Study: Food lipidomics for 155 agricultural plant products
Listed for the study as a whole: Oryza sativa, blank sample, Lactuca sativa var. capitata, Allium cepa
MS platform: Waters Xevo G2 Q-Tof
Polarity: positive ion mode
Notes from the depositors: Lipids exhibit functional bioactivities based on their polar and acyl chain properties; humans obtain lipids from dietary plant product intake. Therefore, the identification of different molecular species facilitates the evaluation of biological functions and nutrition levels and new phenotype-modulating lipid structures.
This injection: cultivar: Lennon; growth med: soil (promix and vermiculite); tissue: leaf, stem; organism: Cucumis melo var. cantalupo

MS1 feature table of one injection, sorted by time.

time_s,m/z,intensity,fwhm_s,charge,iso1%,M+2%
491,746.684,3.9e2,6,-,-,-
491,837.758,3.3e2,3,-,-,-
491,714.528,4.0e2,8,-,-,-
491,685.662,3.5e2,6,-,-,-
492,710.475,5.0e2,13,-,-,-
492,820.747,4.9e2,6,-,-,-
492,427.369,4.8e2,7,-,-,-
492,976.875,3.3e2,5,-,-,-
492,708.665,1.5e3,6,1,55,-
492,962.837,9.9e2,6,1,72,-
492,188.958,9.7e2,26,-,-,-
492,716.528,5.6e2,7,1,36,-
492,861.778,5.4e2,4,-,-,-
492,851.784,5.3e2,10,-,-,-
492,810.730,4.3e2,5,-,-,-
492,977.856,3.3e2,7,-,-,-
493,684.660,1.4e3,7,-,-,-
493,808.749,1.1e3,5,-,-,-
493,792.553,9.0e2,4,-,-,-
493,781.560,5.4e2,6,-,-,-
493,199.170,4.6e2,14,-,-,-
493,868.684,4.5e2,5,-,-,-
493,1024.905,3.6e2,6,-,-,-
493,892.535,3.5e2,19,-,-,-
493,930.808,3.4e2,3,-,-,-
494,886.784,1.5e3,9,-,-,-
494,190.956,1.1e3,7,-,-,-
494,825.756,7.8e2,6,-,-,-
495,1002.851,7.0e2,10,-,-,-
495,784.558,4.2e2,6,-,-,-
495,759.558,3.4e2,4,-,-,-
496,902.819,1.3e3,8,1,21,-
496,928.788,9.3e2,9,-,-,-
496,990.860,5.3e2,7,-,-,-
496,766.661,3.8e2,8,-,-,-
496,167.032,3.5e2,8,-,-,-
498,928.822,9.4e2,11,-,-,-
498,149.024,7.6e2,38,-,-,-
498,952.827,4.2e2,6,-,-,-
498,691.521,4.1e2,12,-,-,-
498,155.116,3.9e2,11,-,-,-
498,942.841,1.4e3,12,-,-,-
498,834.750,1.1e3,11,1,70,41
498,139.120,4.1e2,7,-,-,-
498,142.123,3.6e2,13,-,-,-
498,894.710,3.5e2,7,-,-,-
498,907.534,3.4e2,14,-,-,-
499,992.852,5.6e2,7,-,-,-
500,797.736,1.5e3,4,-,-,-
500,690.506,7.6e2,6,-,-,-
500,778.535,5.6e2,4,1,44,-
500,1029.876,5.4e2,10,-,-,-
500,756.530,4.8e2,6,-,-,-
500,920.715,4.6e2,8,-,-,-
500,784.581,4.3e2,6,-,-,-
501,904.742,1.3e3,7,-,-,-
501,898.672,9.0e2,6,-,-,-
501,912.780,8.0e2,7,-,-,-
501,937.782,3.2e2,6,-,-,-
502,972.823,5.5e2,6,-,-,-
502,837.779,4.5e2,6,1,84,36
502,139.124,4.4e2,19,-,-,-
502,711.470,3.5e2,8,-,-,-
503,1014.867,1.5e3,9,1,59,-
503,912.833,5.0e2,5,-,-,-
503,207.152,3.7e2,6,-,-,-
503,251.189,3.3e2,3,-,-,-
503,969.835,1.1e3,6,-,-,-
503,954.853,7.7e2,3,-,-,-
503,905.755,4.4e2,8,-,-,-
503,1000.861,3.7e2,6,-,-,-
504,183.148,8.6e2,15,-,-,-
504,793.558,7.5e2,3,-,-,-
504,792.577,7.2e2,7,-,-,-
504,954.827,7.1e2,7,-,-,-
504,894.539,7.0e2,2,-,-,-
504,689.487,5.3e2,3,-,-,-
504,782.560,5.1e2,10,-,-,-
504,1028.872,4.0e2,6,-,-,-
504,190.958,9.8e2,13,-,-,-
504,758.569,9.6e2,6,-,-,-
504,125.107,7.3e2,10,-,-,-
504,774.741,6.2e2,2,-,-,-
504,338.344,4.9e2,5,-,-,-
504,689.622,4.8e2,4,-,-,-
504,217.194,4.7e2,5,-,-,-
504,808.733,4.1e2,7,-,-,-
505,410.385,1.3e3,5,-,-,-
505,279.160,5.3e2,2,-,-,-
505,712.475,4.6e2,3,-,-,-
505,797.512,4.4e2,4,-,-,-
505,1205.304,4.2e2,2,-,-,-
505,156.142,3.3e2,8,-,-,-
505,762.695,1.6e3,3,-,-,-
505,1203.339,1.2e3,6,-,-,-
505,966.839,8.9e2,5,-,-,-
505,746.673,5.8e2,3,-,-,-
505,673.608,5.2e2,4,-,-,-
505,784.568,4.2e2,7,-,-,-
506,763.712,1.3e3,2,-,-,-
506,688.598,1.1e3,5,-,-,-
506,861.799,3.8e2,5,-,-,-
506,865.790,3.4e2,7,-,-,-
506,838.795,3.3e2,4,-,-,-
507,1205.340,9.3e2,4,-,-,-
507,966.855,9.1e2,3,-,-,-
507,392.289,6.2e2,5,-,-,-
507,689.593,5.8e2,4,-,-,-
507,997.872,3.7e2,4,-,-,-
507,860.769,1.4e3,5,-,-,-
507,1036.910,8.1e2,6,-,-,-
507,1022.882,6.0e2,3,-,-,-
507,953.838,4.0e2,6,-,-,-
507,411.386,3.4e2,7,-,-,-
507,1035.891,8.4e2,6,-,-,-
507,967.834,7.5e2,3,1,51,-
507,965.832,6.8e2,7,-,-,-
507,1065.899,4.7e2,3,-,-,-
507,976.825,4.5e2,4,1,93,-
507,778.537,3.4e2,3,-,-,-
508,886.783,1.6e3,6,-,-,-
508,1204.344,1.1e3,3,-,-,-
508,149.024,9.5e2,11,-,-,-
508,864.791,9.4e2,4,-,-,-
508,714.502,7.9e2,13,-,-,-
508,1202.330,7.4e2,4,-,-,-
508,690.515,6.1e2,3,-,-,-
508,713.491,5.3e2,3,-,-,-
508,750.633,4.0e2,4,-,-,-
508,928.805,3.8e2,4,-,-,-
508,864.832,3.6e2,4,-,-,-
508,996.861,1.4e3,4,-,-,-
508,762.714,1.3e3,6,-,-,-
508,1036.893,1.2e3,6,1,43,-
508,301.220,4.8e2,7,-,-,-
508,427.375,4.5e2,2,-,-,-
508,170.129,1.2e3,13,-,-,-
508,758.562,7.7e2,6,-,-,-
508,834.748,7.3e2,3,1,75,-
508,780.538,6.6e2,8,-,-,-
508,872.562,5.9e2,4,-,-,-
508,142.125,4.0e2,4,-,-,-
509,688.499,1.4e3,5,-,-,-
509,892.803,7.5e2,3,-,-,-
509,712.475,4.8e2,6,-,-,-
509,1204.323,5.3e2,2,-,-,-
509,538.446,4.2e2,8,-,-,-
509,1023.887,3.4e2,5,-,-,-
509,855.726,3.3e2,6,-,-,-
510,756.552,8.1e2,17,-,-,-
510,691.510,4.3e2,4,-,-,-
510,853.731,1.4e3,5,-,-,-
510,964.859,1.4e3,3,-,-,-
510,893.537,9.7e2,12,-,-,-
510,782.733,6.6e2,2,-,-,-
510,792.553,4.7e2,3,-,-,-
510,371.311,3.8e2,7,-,-,-
511,852.788,8.2e2,3,-,-,-
511,862.777,7.7e2,7,-,-,-
511,111.090,5.2e2,6,-,-,-
511,812.757,4.8e2,6,-,-,-
511,892.541,4.4e2,4,-,-,-
511,782.564,3.9e2,5,-,-,-
511,428.375,3.4e2,7,-,-,-
512,688.468,8.4e2,3,-,-,-
512,1143.379,6.0e2,6,1,68,-
512,171.150,5.9e2,15,-,-,-
512,978.812,5.6e2,3,-,-,-
512,199.173,5.6e2,5,-,-,-
512,427.378,5.6e2,5,-,-,-
512,952.833,5.5e2,5,-,-,-
512,823.738,5.3e2,2,-,-,-
512,838.779,4.8e2,15,-,-,-
512,904.807,4.6e2,4,-,-,-
512,918.813,1.3e3,7,-,-,-
512,926.798,1.3e3,4,-,-,-
512,965.849,1.2e3,4,-,-,-
512,129.102,8.6e2,8,-,-,-
513,878.773,9.3e2,4,-,-,-
513,1004.885,5.8e2,6,-,-,-
513,878.815,5.8e2,11,-,-,-
513,893.811,4.5e2,5,-,-,-
513,716.526,3.6e2,18,-,-,-
513,155.118,3.5e2,5,-,-,-
514,545.505,1.1e3,7,-,-,-
514,904.819,1.0e3,6,-,-,-
514,945.827,5.5e2,8,-,-,-
514,811.757,1.1e3,5,-,-,-
514,990.865,9.3e2,10,1,84,-
514,710.490,5.3e2,5,-,-,-
514,895.718,5.0e2,3,-,-,-
514,822.742,4.6e2,8,-,-,-
514,877.761,4.4e2,7,-,-,-
514,880.775,3.2e2,9,-,-,-
515,712.487,8.8e2,11,-,-,-
516,903.834,8.8e2,6,-,-,-
516,880.748,7.0e2,8,-,-,-
516,758.538,3.9e2,4,-,-,-
516,930.844,3.7e2,13,-,-,-
516,895.551,3.4e2,8,-,-,-
516,930.798,3.3e2,6,-,-,-
516,782.738,9.6e2,4,-,-,-
516,714.501,6.4e2,12,-,-,-
516,728.682,6.4e2,5,-,-,-
516,746.659,6.4e2,6,1,45,-
516,792.551,6.2e2,6,-,-,-
516,758.579,5.7e2,6,-,-,-
516,427.387,4.4e2,5,-,-,-
516,896.725,3.7e2,6,-,-,-
516,669.629,3.5e2,7,-,-,-
516,874.572,3.3e2,4,-,-,-
517,871.577,1.3e3,18,1,58,-
517,727.665,8.6e2,3,-,-,-
517,944.842,8.2e2,4,-,-,-
517,892.556,3.7e2,6,-,-,-
517,793.574,3.5e2,7,-,-,-
517,167.033,3.4e2,9,-,-,-
517,712.650,3.3e2,6,-,-,-
518,395.367,1.6e3,6,-,-,-
518,188.961,1.4e3,8,-,-,-
518,834.709,1.4e3,6,1,55,-
518,713.502,5.7e2,6,-,-,-
518,780.548,4.3e2,16,-,-,-
519,714.480,4.4e2,5,-,-,-
519,946.852,3.6e2,7,-,-,-
520,170.134,1.0e3,6,-,-,-
520,837.782,7.8e2,8,-,-,-
520,142.122,7.5e2,5,-,-,-
520,929.827,5.4e2,12,-,-,-
520,879.732,9.4e2,6,-,-,-
520,710.686,6.8e2,9,-,-,-
520,1016.889,5.2e2,8,1,91,-
520,125.112,4.5e2,3,-,-,-
520,1035.890,4.3e2,6,-,-,-
520,1005.884,4.0e2,6,-,-,-
521,862.798,9.7e2,7,-,-,-
521,690.509,8.6e2,9,-,-,-
521,871.551,8.4e2,10,-,-,-
521,970.839,6.0e2,10,-,-,-
521,301.213,4.5e2,15,-,-,-
521,757.554,4.4e2,8,-,-,-
522,836.759,9.4e2,5,-,-,-
522,1016.865,7.5e2,7,-,-,-
522,710.675,6.1e2,10,-,-,-
522,762.709,3.8e2,6,-,-,-
522,689.476,3.5e2,8,-,-,-
523,928.829,1.7e3,10,-,-,-
523,747.678,1.5e3,3,-,-,-
523,862.782,9.6e2,11,-,-,-
523,712.694,9.6e2,8,-,-,-
523,970.871,5.1e2,7,-,-,-
523,711.465,3.8e2,8,-,-,-
523,709.590,3.8e2,7,-,-,-
523,906.754,3.7e2,7,-,-,-
523,713.492,3.4e2,8,-,-,-
523,219.172,3.3e2,5,-,-,-
524,732.662,1.1e3,9,-,-,-
524,893.546,1.1e3,10,-,-,-
524,796.765,4.3e2,5,-,-,-
525,872.583,1.0e3,5,1,30,-
525,687.606,1.0e3,8,-,-,-
525,745.661,9.6e2,7,-,-,-
525,863.779,9.0e2,10,1,31,-
525,203.181,7.3e2,9,-,-,-
525,151.125,5.4e2,17,-,-,-
525,693.447,3.6e2,15,-,-,-
525,199.172,3.6e2,10,-,-,-
525,711.477,3.3e2,12,-,-,-
525,992.880,3.3e2,8,-,-,-
526,950.823,8.4e2,7,-,-,-
526,888.793,8.2e2,12,-,-,-
526,968.831,3.8e2,6,-,-,-
526,383.368,3.3e2,4,-,-,-
527,678.619,1.0e3,7,-,-,-
527,889.800,8.1e2,5,-,-,-
527,904.827,3.4e2,5,-,-,-
528,147.933,1.1e3,30,-,-,-
528,1006.868,1.0e3,3,-,-,-
528,707.649,1.0e3,6,1,38,-
528,746.661,9.7e2,2,-,-,-
528,679.622,7.9e2,8,-,-,-
528,733.672,6.0e2,2,-,-,-
528,661.582,5.5e2,4,-,-,-
528,155.120,5.4e2,13,-,-,-
528,938.799,4.8e2,4,-,-,-
528,748.611,4.0e2,5,-,-,-
528,866.808,1.5e3,6,-,-,-
528,673.580,1.2e3,3,-,-,-
528,688.487,1.0e3,17,-,-,-
528,139.123,5.2e2,8,-,-,-
528,710.463,4.9e2,4,-,-,-
528,1020.877,4.7e2,6,-,-,-
528,207.161,4.2e2,3,-,-,-
528,873.564,4.1e2,3,-,-,-
528,758.570,5.5e2,8,-,-,-
528,158.153,4.3e2,21,-,-,-
528,994.848,4.2e2,8,-,-,-
528,992.865,3.7e2,3,-,-,-
528,1053.691,3.4e2,4,-,-,-
528,874.762,3.3e2,3,-,-,-
528,719.653,8.7e2,1,-,-,-
528,747.674,7.8e2,2,1,57,-
528,392.286,5.8e2,1,-,-,-
528,952.839,5.6e2,4,-,-,-
528,535.447,3.3e2,2,-,-,-
529,900.808,1.1e3,2,-,-,-
529,1277.346,9.4e2,5,-,-,-
529,691.506,6.3e2,1,-,-,-
529,673.610,4.9e2,6,-,-,-
529,810.746,3.7e2,2,-,-,-
529,661.600,3.6e2,1,-,-,-
529,1055.675,3.6e2,4,-,-,-
529,1279.366,7.3e2,2,-,-,-
529,199.169,4.5e2,2,-,-,-
529,748.590,3.5e2,3,-,-,-
529,1021.859,3.3e2,6,-,-,-
529,1081.915,3.3e2,2,-,-,-
529,893.535,1.1e3,2,1,56,-
529,712.491,8.7e2,6,-,-,-
529,1280.347,7.3e2,4,-,-,-
529,747.602,5.3e2,8,-,-,-
529,803.753,4.5e2,3,-,-,-
530,170.130,1.4e3,34,-,-,-
530,167.033,4.6e2,1,-,-,-
530,950.849,3.3e2,7,-,-,-
530,188.961,1.3e3,2,-,-,-
530,802.761,5.9e2,3,-,-,-
530,894.511,5.8e2,2,-,-,-
530,756.542,5.1e2,1,-,-,-
530,782.586,4.3e2,2,-,-,-
530,996.872,4.3e2,2,1,49,-
530,1278.353,9.2e2,3,-,-,-
530,802.765,6.3e2,3,-,-,-
530,1007.821,6.1e2,5,-,-,-
530,994.862,5.9e2,5,-,-,-
530,710.476,5.0e2,5,-,-,-
530,693.455,4.0e2,2,-,-,-
530,968.854,9.8e2,1,-,-,-
530,967.824,9.6e2,4,-,-,-
530,746.689,5.5e2,2,1,70,-
530,993.844,5.0e2,4,-,-,-
530,671.472,4.2e2,2,-,-,-
530,1036.892,3.6e2,4,-,-,-
531,871.578,1.5e3,6,-,-,-
531,183.150,9.8e2,8,-,-,-
531,1022.906,8.5e2,2,-,-,-
531,865.795,7.8e2,2,-,-,-
531,125.109,6.5e2,3,-,-,-
531,766.662,3.5e2,2,-,-,-
531,128.109,7.8e2,12,-,-,-
531,1279.353,6.6e2,1,-,-,-
531,674.601,6.5e2,1,-,-,-
531,864.789,4.7e2,3,-,-,-
531,1024.883,4.7e2,2,-,-,-
531,895.545,3.4e2,3,-,-,-
531,892.819,1.3e3,2,-,-,-
531,891.818,1.1e3,6,-,-,-
531,690.505,9.8e2,9,-,-,-
531,969.847,7.5e2,1,-,-,-
531,733.655,5.5e2,1,-,-,-
531,450.349,4.0e2,3,-,-,-
531,952.852,4.0e2,2,-,-,-
531,714.517,6.5e2,2,-,-,-
531,139.125,5.0e2,3,-,-,-
531,758.551,4.7e2,2,-,-,-
531,663.608,3.5e2,2,-,-,-
532,700.662,7.5e2,2,-,-,-
532,301.216,6.0e2,5,-,-,-
532,873.579,4.2e2,4,-,-,-
532,137.109,3.9e2,19,-,-,-
532,968.839,1.0e3,2,-,-,-
532,1007.847,8.3e2,7,1,42,-
532,893.533,7.1e2,2,-,-,-
532,992.829,5.7e2,5,-,-,-
532,219.177,3.9e2,2,-,-,-
532,1064.932,6.9e2,2,-,-,-
532,749.625,6.4e2,5,-,-,-
532,865.781,5.9e2,2,-,-,-
532,692.600,5.3e2,2,-,-,-
532,747.616,4.8e2,2,-,-,-
532,207.162,4.0e2,3,-,-,-
532,1055.685,4.0e2,4,-,-,-
532,747.683,3.9e2,2,-,-,-
532,142.126,3.5e2,4,-,-,-
532,889.807,3.3e2,2,-,-,-
533,824.779,1.2e3,2,-,-,-
533,190.959,9.4e2,21,-,-,-
533,171.152,5.1e2,6,-,-,-
533,955.828,3.5e2,5,-,-,-
533,537.436,1.1e3,4,1,27,-
533,853.785,8.9e2,4,-,-,-
533,701.661,5.5e2,2,-,-,-
533,1218.382,5.4e2,5,-,-,-
533,921.831,4.2e2,2,-,-,-
533,1024.895,1.2e3,3,-,-,-
533,810.760,8.2e2,1,-,-,-
533,954.878,7.7e2,3,1,61,-
533,778.544,5.0e2,5,-,-,-
533,894.814,4.8e2,4,-,-,-
533,158.156,4.2e2,3,-,-,-
